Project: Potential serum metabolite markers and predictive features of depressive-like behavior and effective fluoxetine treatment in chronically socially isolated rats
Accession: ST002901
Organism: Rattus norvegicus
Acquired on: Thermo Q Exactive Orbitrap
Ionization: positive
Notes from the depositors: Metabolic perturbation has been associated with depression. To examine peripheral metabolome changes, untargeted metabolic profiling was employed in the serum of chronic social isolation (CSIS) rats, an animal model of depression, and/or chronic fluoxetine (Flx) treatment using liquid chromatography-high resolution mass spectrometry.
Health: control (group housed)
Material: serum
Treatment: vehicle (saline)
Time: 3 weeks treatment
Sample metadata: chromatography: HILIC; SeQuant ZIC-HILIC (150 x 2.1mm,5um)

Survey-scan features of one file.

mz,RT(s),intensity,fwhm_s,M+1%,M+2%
330.2268,471,2.3e5,23,-,-
114.0660,471,2.1e5,53,-,-
480.3436,471,1.6e5,17,-,-
142.0861,471,1.4e5,20,-,-
230.1379,471,1.3e5,20,-,-
60.0558,471,7.0e4,39,-,-
79.0415,471,6.9e4,202,-,-
125.1072,471,6.6e4,46,-,-
223.9878,471,6.3e4,59,-,-
168.1229,471,4.9e4,39,-,-
391.2835,471,3.9e4,56,-,-
71.0127,471,3.5e4,43,-,-
371.3259,474,9.5e5,13,-,-
304.2110,474,8.5e5,13,-,-
146.9801,474,6.0e5,27,-,-
263.0954,474,5.5e5,13,-,-
143.1177,474,5.0e5,13,-,-
139.9876,474,1.6e5,99,-,-
525.3059,474,7.2e4,17,-,-
528.3075,477,1.3e6,13,31,-
85.0282,477,8.5e5,13,-,-
219.1362,477,7.9e5,13,-,-
530.3237,477,7.8e5,13,-,-
240.2314,477,7.7e5,10,-,-
144.1017,477,6.5e5,13,-,-
159.0649,477,4.4e5,13,-,-
159.1125,477,4.1e5,10,-,-
102.1276,477,4.1e5,63,-,-
339.2887,477,2.5e5,17,-,-
140.0527,477,2.2e5,13,-,-
211.1440,477,2.0e5,13,23,-
190.0652,477,1.5e5,13,-,-
318.1904,477,1.3e5,17,-,-
130.5331,477,1.3e5,30,-,-
110.5216,477,1.3e5,46,-,-
196.0163,477,1.2e5,44,-,-
211.1073,477,1.0e5,20,-,-
116.1068,477,9.5e4,27,-,-
276.0166,477,8.3e4,27,-,-
327.2886,477,6.5e4,13,-,-
341.3042,481,1.2e6,17,25,-
211.1185,481,8.8e5,13,-,-
603.2914,481,8.4e5,13,-,-
638.3286,481,8.3e5,13,40,-
267.1696,481,7.6e5,13,-,-
621.3017,481,5.4e5,13,28,-
496.3387,481,5.3e5,10,-,-
506.3236,481,4.2e5,13,-,-
337.2728,481,3.5e5,17,-,-
508.3387,481,2.9e5,16,-,-
171.1489,481,2.0e5,66,-,-
278.0936,481,1.9e5,20,-,-
288.1798,481,1.9e5,16,-,-
505.3098,481,1.8e5,13,-,-
129.1384,481,1.8e5,10,-,-
196.0966,481,1.7e5,20,-,-
510.3545,481,1.6e5,20,-,-
500.2753,481,1.6e5,16,-,-
204.1229,481,1.3e5,23,-,-
181.0141,481,1.1e5,30,-,-
547.3189,481,8.9e4,16,-,-
119.0895,481,8.5e4,46,-,-
82.0417,481,8.1e4,43,-,-
106.0524,481,7.7e4,40,-,-
92.1101,481,7.0e4,63,-,-
178.1223,481,6.2e4,53,-,-
208.1328,481,6.0e4,20,-,-
146.1173,484,1.4e6,13,-,-
452.2764,484,1.1e6,13,-,-
313.2729,484,1.0e6,16,-,-
618.3600,484,5.3e5,13,31,-
328.2111,484,4.5e5,16,-,-
263.1419,484,3.8e5,17,-,-
171.1125,484,3.6e5,13,-,-
584.3554,484,2.4e5,30,28,-
100.1119,484,2.3e5,16,-,-
466.2922,484,2.1e5,10,-,-
128.1068,484,1.6e5,16,-,-
599.3181,484,1.5e5,10,-,-
306.0269,484,1.3e5,13,-,-
120.0555,484,1.3e5,53,-,-
151.0387,484,1.1e5,13,-,-
85.0759,484,1.0e5,20,-,-
111.0201,484,7.9e4,83,-,-
368.3514,484,7.2e4,46,-,-
107.0603,484,6.3e4,23,-,-
137.9873,484,4.5e4,66,-,-
111.0915,484,4.1e4,53,-,-
182.9849,487,1.1e6,37,8,10
174.1264,487,3.7e5,17,-,-
154.9899,487,3.4e5,63,-,-
110.0599,487,2.2e5,13,-,-
180.0216,487,2.1e5,27,-,-
155.1177,487,2.1e5,10,-,-
606.3689,487,1.8e5,20,81,-
162.0547,487,1.5e5,13,-,-
180.9894,487,8.4e4,26,-,-
124.0999,487,7.1e4,49,-,-
206.0844,487,6.5e4,27,-,-
226.0115,487,6.1e4,47,-,-
157.0057,487,5.7e4,53,-,-
156.0719,487,4.4e4,46,-,-
209.1382,487,3.5e4,49,-,-
197.1282,491,1.1e6,17,-,-
224.0113,491,2.5e5,76,-,-
197.0007,491,2.0e5,37,-,-
134.0962,491,1.3e5,17,-,-
104.0704,491,1.3e5,96,-,-
162.0758,491,4.5e4,59,-,-
766.5729,494,1.6e6,14,-,-
792.5886,494,6.3e5,14,-,-
69.0447,494,3.0e5,14,-,-
824.5769,498,1.6e6,14,48,-
754.5380,498,1.2e6,10,-,-
823.5652,498,7.3e5,14,-,-
822.6349,498,4.4e5,14,-,-
852.6083,498,4.0e5,17,-,-
84.0659,498,1.7e5,24,-,-
83.0399,498,1.5e5,63,-,-
770.5653,501,7.7e5,14,-,-
129.1040,501,7.5e5,10,-,-
118.0645,501,4.0e5,10,-,-
144.0801,501,2.8e5,10,-,-
103.0535,501,2.5e5,17,-,-
184.0649,501,1.9e5,14,-,-
60.0805,501,1.5e5,27,-,-
167.0833,504,1.1e6,10,-,-
184.0728,504,4.0e5,17,-,-
776.6106,504,3.3e5,16,-,-
83.0803,504,1.3e5,112,-,-
706.5364,508,1.6e6,10,-,-
800.5759,508,1.5e6,17,41,-
61.0398,508,1.4e6,26,-,-
546.2815,508,1.1e6,26,38,-
744.5887,508,8.7e5,13,48,-
718.5721,508,5.2e5,13,-,-
522.2814,508,3.2e5,13,-,-
139.1185,511,9.9e5,10,-,-
143.1177,511,7.4e5,16,-,-
104.0951,511,6.9e5,20,-,-
838.5568,511,5.2e5,10,-,-
796.5455,511,2.3e5,20,-,-
83.0520,511,2.1e5,40,-,-
524.2971,511,1.7e5,13,-,-
144.1017,514,1.5e6,10,-,-
814.5568,514,1.5e6,13,53,-
205.1204,514,1.1e6,13,-,-
858.5828,514,1.1e6,16,55,21
856.5660,514,7.4e5,16,51,-
842.5868,514,6.6e5,16,53,-
840.5710,514,5.1e5,13,-,-
855.5535,514,3.5e5,16,-,-
138.9949,514,3.3e5,39,-,-
154.9897,514,3.1e5,40,-,-
146.0597,517,1.4e6,10,-,-
173.1280,517,9.0e5,29,-,-
828.5352,517,5.3e5,16,-,-
874.5772,517,4.2e5,16,62,-
854.5515,517,3.9e5,16,-,-
148.1329,517,3.6e5,13,-,-
91.1066,517,3.4e5,20,-,-
872.5591,517,2.3e5,13,-,-
73.0278,517,1.8e5,10,-,-
61.0285,517,1.7e5,29,-,-
168.0385,517,1.3e5,56,-,-
130.0972,521,1.3e6,13,-,-
846.5462,521,3.9e5,13,44,-
115.0732,521,2.9e5,16,-,-
672.4060,521,2.2e5,23,-,-
70.0651,521,1.9e5,20,-,-
60.0445,524,1.4e6,66,-,-
166.0415,524,3.3e5,56,-,-
67.0417,524,3.2e5,56,-,-
125.0150,524,3.0e5,43,-,-
241.0990,524,2.9e5,20,-,-
179.0619,524,1.8e5,46,-,-
124.0391,524,1.3e5,145,-,-
807.6330,527,1.1e6,10,-,-
827.6965,527,8.4e5,13,-,-
86.0927,527,3.7e5,20,-,-
200.1275,527,3.6e5,10,-,-
229.1542,527,2.9e5,20,-,-
783.6348,531,1.2e6,10,56,-
82.0650,531,1.1e6,16,-,-
80.0493,531,1.1e6,13,-,-
160.1328,531,6.4e5,13,-,-
132.0916,531,5.3e5,20,-,-
829.7109,531,4.0e5,20,-,-
114.0911,531,2.9e5,26,-,-
273.0524,531,2.5e5,20,-,-
262.1640,534,1.3e6,13,-,-
759.6340,534,8.7e5,13,-,-
757.6191,534,7.3e5,13,47,-
829.6755,534,3.3e5,13,-,-
144.9819,537,1.0e6,43,-,-
83.0572,537,7.0e5,30,-,-
146.9800,537,4.0e5,46,-,-
207.0565,537,3.8e5,59,-,-
147.1142,537,8.2e4,16,-,-
130.0853,540,1.5e6,13,-,-
